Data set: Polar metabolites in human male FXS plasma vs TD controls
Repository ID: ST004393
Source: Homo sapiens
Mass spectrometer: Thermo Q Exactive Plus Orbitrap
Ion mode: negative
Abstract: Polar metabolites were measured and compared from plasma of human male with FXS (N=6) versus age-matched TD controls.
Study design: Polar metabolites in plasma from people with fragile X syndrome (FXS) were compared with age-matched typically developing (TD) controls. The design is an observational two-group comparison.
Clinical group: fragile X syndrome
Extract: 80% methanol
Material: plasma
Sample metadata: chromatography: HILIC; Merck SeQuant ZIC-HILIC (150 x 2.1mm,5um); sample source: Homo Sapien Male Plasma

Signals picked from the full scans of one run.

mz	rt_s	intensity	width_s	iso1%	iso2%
433.236	132	5.6e6	11	22	-
435.252	132	5.6e6	12	23	-
494.326	132	2.3e6	10	28	4
143.107	132	1.9e6	10	9	-
152.995	132	8.2e5	13	-	-
556.326	132	4.0e7	10	28	6
409.236	132	1.6e7	10	22	4
464.278	132	8.9e5	11	26	-
187.006	133	5.1e7	9	7	5
131.035	133	1.3e6	4	-	-
107.049	133	1.2e6	10	-	-
554.311	134	1.2e6	10	27	-
246.075	135	9.7e5	8	19	-
153.018	136	1.5e6	9	-	-
448.307	139	1.2e6	9	30	4
131.035	140	1.2e6	4	-	-
285.126	144	1.1e6	5	14	-
129.055	145	2.4e7	9	7	1
172.990	145	1.7e7	4	-	-
253.108	145	4.2e6	6	33	-
507.224	145	3.8e6	5	28	6
267.124	145	3.1e6	5	15	-
115.075	145	1.0e6	11	-	-
203.001	146	2.0e6	11	7	-
378.242	146	1.1e6	6	18	-
89.023	148	1.3e6	6	-	-
218.996	148	8.2e5	11	-	-
160.896	149	3.9e6	11	3	103
172.991	150	6.0e7	10	6	4
116.906	150	1.4e7	11	1	101
93.033	150	2.9e6	13	7	-
164.890	150	1.3e6	11	-	-
135.044	152	9.8e5	23	-	-
131.035	153	1.1e6	11	-	-
132.056	155	2.6e6	24	-	-
89.023	159	1.4e6	13	-	-
91.021	163	3.3e6	14	-	-
131.035	163	9.6e5	10	-	-
128.034	163	9.1e5	172	-	-
94.979	166	9.4e6	14	-	-
134.046	166	5.8e6	27	-	-
188.986	170	4.6e7	10	6	5
109.028	170	2.1e6	10	7	-
115.039	170	1.6e6	13	-	-
132.056	175	2.5e6	13	-	-
109.039	179	2.8e6	14	-	-
131.035	179	1.0e6	6	-	-
178.050	181	5.1e6	23	9	-
89.023	181	1.4e6	19	-	-
94.979	182	9.1e6	13	-	-
135.011	182	8.6e5	6	-	-
134.046	188	5.2e6	47	-	-
135.011	188	1.5e6	13	9	4
94.979	189	9.4e6	4	-	-
126.935	192	5.0e6	13	2	68
204.981	192	2.4e6	10	7	4
82.945	192	2.2e6	13	-	-
84.942	192	1.4e6	13	-	-
94.979	193	8.6e6	4	-	-
117.055	195	1.4e6	23	-	-
94.979	196	8.9e6	4	-	-
131.035	196	9.1e5	12	-	-
182.012	198	2.6e6	14	4	4
188.071	198	2.1e6	16	-	-
172.957	199	4.0e6	49	-	-
131.035	204	1.2e6	7	-	-
106.040	209	1.3e7	7	-	-
83.024	212	5.3e6	10	-	-
145.051	212	4.1e6	10	-	-
109.039	212	4.1e6	26	-	-
91.029	212	2.5e6	37	6	-
131.035	212	2.3e6	9	-	-
118.040	212	2.1e6	26	5	-
82.028	212	1.8e6	27	-	-
121.051	212	1.8e6	32	5	-
134.035	212	1.7e6	29	-	-
120.056	212	1.7e6	27	-	-
92.024	212	1.6e6	16	-	-
133.051	212	1.6e6	26	-	-
105.045	212	1.5e6	27	7	75
136.051	212	1.4e6	10	-	-
122.035	212	1.4e6	17	-	-
89.023	212	1.3e6	63	-	-
159.067	212	1.3e6	10	-	-
150.066	212	1.2e6	36	-	-
82.040	212	1.1e6	10	-	-
90.008	212	1.1e6	98	-	-
186.078	212	1.1e6	16	11	-
107.024	212	1.1e6	16	-	-
124.050	212	1.0e6	16	-	-
81.044	212	1.0e6	27	-	-
99.019	212	8.0e5	16	-	-
212.002	229	2.7e7	13	8	4
204.066	234	1.5e6	17	10	-
94.979	235	1.0e7	12	-	-
134.046	242	4.8e6	29	-	-
172.957	244	5.3e6	50	-	-
94.979	245	1.0e7	14	-	-
106.040	248	1.4e7	7	-	-
103.039	248	4.4e6	17	5	27
132.056	248	3.8e6	27	-	-
109.039	248	3.4e6	23	5	-
131.035	248	1.7e6	26	7	-
121.051	248	1.5e6	26	6	-
148.051	248	1.4e6	19	-	-
147.067	248	8.9e5	29	-	-
81.044	250	9.9e5	76	-	-
87.007	255	4.9e6	17	-	-
94.979	260	1.1e7	12	-	-
172.957	260	5.5e6	12	-	-
110.975	260	1.6e6	13	-	-
89.023	265	1.3e6	12	-	-
222.991	265	8.7e5	13	10	-
131.035	267	1.6e6	9	6	-
172.957	270	5.6e6	30	-	-
134.046	273	4.8e6	16	-	-
128.034	273	9.9e5	13	-	-
94.979	274	1.2e7	7	-	-
82.953	274	1.8e6	11	-	-
112.050	280	7.0e6	16	5	-
106.040	281	1.3e7	13	-	-
94.979	281	1.2e7	6	-	-
131.035	281	1.9e6	11	-	-
134.046	283	4.8e6	7	-	-
181.050	283	2.2e6	16	10	-
111.019	286	1.8e6	9	5	-
125.023	286	1.0e6	89	6	-
94.979	288	1.2e7	9	-	-
243.062	289	1.6e6	16	11	1
106.040	290	1.6e7	7	-	-
164.071	290	1.1e7	16	9	-
109.039	290	3.4e6	44	-	-
91.029	290	2.1e6	34	-	-
131.035	290	1.9e6	14	-	-
148.051	290	1.5e6	7	-	-
82.028	290	1.5e6	29	-	-
105.045	290	1.3e6	33	-	-
122.035	290	1.2e6	31	-	-
108.019	290	8.0e5	10	-	-
338.037	293	9.8e5	16	13	2
134.046	294	5.0e6	11	-	-
103.039	294	1.2e6	37	-	-
192.087	294	8.4e5	73	8	-
76.969	296	4.2e6	172	-	-
89.023	296	3.7e6	11	-	-
172.957	300	8.0e6	7	-	-
89.023	304	7.6e7	6	-	-
160.060	304	8.8e5	14	-	-
232.924	304	2.0e6	26	-	-
94.979	306	1.6e7	10	-	-
172.957	306	8.8e6	11	-	-
76.969	306	4.5e6	6	-	-
154.946	306	3.8e6	23	-	-
132.056	306	2.7e6	6	-	-
91.029	306	1.8e6	51	-	-
148.051	306	1.3e6	11	-	-
173.957	306	1.1e6	21	14	-
135.030	306	8.6e5	16	-	-
87.007	307	8.8e5	77	-	-
270.976	307	8.3e5	9	-	-
89.023	308	1.1e8	11	3	1
187.041	308	2.5e6	11	7	-
161.045	308	2.3e6	161	-	-
133.013	308	1.1e6	20	-	-
248.973	308	8.5e5	324	-	-
106.040	310	1.6e7	17	-	-
132.056	310	4.7e6	11	-	-
131.035	310	2.4e6	10	5	-
130.086	310	2.2e6	6	-	-
118.040	310	2.2e6	10	-	-
121.051	310	1.9e6	16	5	-
157.051	310	1.9e6	21	8	-
120.056	310	1.9e6	11	-	-
130.040	310	1.8e6	21	-	-
171.067	310	1.7e6	21	11	-
133.051	310	1.3e6	23	-	-
175.062	310	8.7e5	10	-	-
109.039	317	1.9e6	9	-	-
131.035	317	1.2e6	6	-	-
146.965	318	2.3e6	13	-	-
130.086	320	1.5e7	31	6	-
94.979	320	1.4e7	9	-	-
131.035	321	1.2e6	6	-	-
89.023	323	3.6e7	9	-	-
125.023	326	9.0e5	20	7	-
109.039	330	2.1e6	10	-	-
94.979	331	1.6e7	13	-	-
106.040	331	9.8e6	46	-	-
134.046	331	5.3e6	34	-	-
76.969	331	4.6e6	14	-	-
132.056	331	2.9e6	41	-	-
131.035	331	1.3e6	7	8	-
118.040	331	1.2e6	28	6	-
129.037	333	1.7e6	6	-	-
151.006	334	3.2e6	16	-	-
237.091	334	1.1e6	18	8	-
302.001	337	2.8e6	14	-	-
128.034	338	3.6e7	16	6	-
89.023	340	9.0e6	16	-	-
76.969	341	5.1e6	6	-	-
